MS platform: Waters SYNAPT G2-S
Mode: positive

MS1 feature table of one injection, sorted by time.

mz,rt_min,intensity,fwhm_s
198.974,4.95,1.0e2,11
158.014,4.95,2.5e2,2
378.135,4.95,2.4e2,4
83.999,4.95,1.6e2,18
767.615,4.96,2.0e2,8
101.009,4.97,2.1e2,4
217.101,4.97,2.1e2,7
802.628,4.97,1.7e2,6
161.096,4.98,1.5e2,10
195.121,4.98,1.5e2,10
197.130,5.00,3.1e2,5
338.967,5.00,2.5e2,5
442.545,5.00,1.1e2,4
113.951,5.00,8.3e1,6
824.147,5.00,1.3e2,8
104.992,5.05,8.7e1,12
301.078,5.07,8.2e1,4
99.979,5.08,1.9e2,7
183.113,5.09,2.6e2,16
139.124,5.09,1.5e2,8
296.957,5.09,7.7e1,6
164.127,5.09,5.6e1,4
228.122,5.10,3.1e2,4
152.916,5.10,2.1e2,4
214.954,5.12,3.6e2,13
175.053,5.12,7.3e1,4
341.092,5.13,2.1e2,13
261.127,5.13,1.9e2,5
198.977,5.13,1.3e2,6
301.072,5.13,9.6e1,4
125.026,5.13,2.3e2,11
597.627,5.13,1.4e2,4
171.149,5.14,2.7e2,7
768.110,5.14,1.5e2,5
91.055,5.15,8.2e1,5
767.117,5.18,2.1e2,20
403.540,5.18,1.3e2,6
199.179,5.18,8.6e1,5
149.023,5.18,3.3e2,3
338.967,5.18,1.8e2,5
